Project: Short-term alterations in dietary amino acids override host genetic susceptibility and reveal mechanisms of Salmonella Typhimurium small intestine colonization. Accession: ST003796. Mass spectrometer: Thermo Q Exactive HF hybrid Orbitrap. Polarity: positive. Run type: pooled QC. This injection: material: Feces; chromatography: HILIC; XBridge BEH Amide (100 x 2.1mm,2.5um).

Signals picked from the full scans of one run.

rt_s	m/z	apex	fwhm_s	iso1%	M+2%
5	116.071	3.9e5	2	-	-
5	92.037	6.3e5	4	-	-
6	107.967	4.3e5	1	-	-
6	116.071	3.9e5	1	-	-
7	107.967	4.3e5	1	-	-
7	116.071	3.9e5	1	-	-
10	92.037	6.7e5	4	-	-
11	116.071	3.9e5	4	-	-
12	107.967	4.4e5	2	-	-
13	92.037	6.3e5	1	-	-
14	107.967	4.5e5	1	-	-
15	102.128	5.2e5	3	-	-
16	116.071	3.8e5	5	-	-
17	92.037	6.6e5	4	-	-
17	102.128	5.1e5	1	-	-
18	107.967	4.5e5	4	-	-
20	92.037	6.8e5	6	-	-
22	107.967	4.4e5	4	-	-
23	102.128	5.0e5	3	-	-
26	102.128	5.1e5	5	-	-
26	116.071	3.9e5	3	-	-
27	92.037	6.3e5	2	-	-
27	107.967	4.5e5	1	-	-
29	116.071	3.9e5	4	-	-
29	92.037	6.9e5	2	-	-
29	102.128	5.3e5	27	-	-
30	92.037	6.8e5	1	-	-
31	92.037	6.2e5	3	-	-
34	107.967	4.5e5	2	-	-
37	92.037	6.8e5	8	-	-
39	107.967	4.5e5	4	-	-
40	107.967	4.5e5	3	-	-
42	92.037	6.7e5	7	-	-
46	107.967	4.7e5	3	-	-
49	92.037	6.6e5	2	-	-
49	107.967	4.5e5	2	-	-
50	107.967	4.5e5	2	-	-
52	92.037	6.3e5	2	-	-
52	107.967	4.6e5	1	-	-
54	92.037	6.7e5	3	-	-
55	107.967	4.5e5	3	-	-
56	92.037	6.4e5	1	-	-
60	92.037	6.4e5	3	-	-
60	107.967	4.5e5	1	-	-
61	107.967	4.5e5	2	-	-
62	92.037	6.8e5	7	-	-
63	107.967	4.4e5	2	-	-
64	107.967	4.5e5	1	-	-
66	102.128	5.2e5	37	-	-
68	92.037	6.3e5	1	-	-
68	107.967	4.5e5	2	-	-
69	92.037	6.2e5	1	-	-
69	107.967	4.6e5	2	-	-
73	604.385	8.6e5	4	39	-
73	480.280	6.5e5	8	-	-
74	406.243	9.1e5	9	21	-
74	508.188	5.1e5	4	38	27
74	654.332	4.4e5	4	-	-
74	464.286	4.1e5	9	29	-
74	390.248	5.0e5	7	-	-
74	167.056	4.7e5	4	-	-
74	223.064	2.8e6	4	3	10
74	403.233	1.1e6	4	-	-
74	406.138	1.1e6	4	29	19
74	445.120	1.0e6	4	39	-
74	298.082	6.1e5	4	-	-
74	279.159	5.7e5	4	22	-
74	149.023	5.0e5	4	-	-
74	224.063	4.0e5	4	-	-
75	149.045	1.0e6	4	-	-
75	149.060	4.8e5	4	-	-
75	248.059	4.1e5	4	-	-
75	526.286	1.2e6	6	26	-
75	355.070	1.1e6	5	30	-
75	492.280	9.1e5	7	31	-
75	399.251	6.0e5	4	-	-
75	550.322	5.3e5	7	28	-
75	447.099	4.8e5	4	35	-
75	630.172	4.2e5	4	65	-
75	299.079	4.1e5	4	-	-
75	281.051	7.3e5	5	-	-
75	706.170	5.8e5	5	66	45
75	505.087	5.2e5	4	39	32
75	316.175	4.8e5	8	-	-
76	436.254	2.7e6	6	22	-
76	434.238	9.8e5	7	21	-
76	346.222	8.1e5	7	-	-
76	269.081	7.4e5	4	21	-
76	431.068	7.1e5	5	41	27
76	566.317	5.7e5	8	40	-
76	537.149	5.1e5	4	-	-
76	227.201	4.9e5	11	-	-
76	462.269	4.4e5	8	-	-
76	490.265	4.2e5	7	-	-
76	548.307	4.2e5	6	-	-
76	255.195	4.1e5	5	-	-
76	271.060	2.5e6	4	17	-
76	558.134	9.7e5	4	43	36
76	632.152	8.5e5	5	56	-
76	418.243	8.4e5	6	-	-
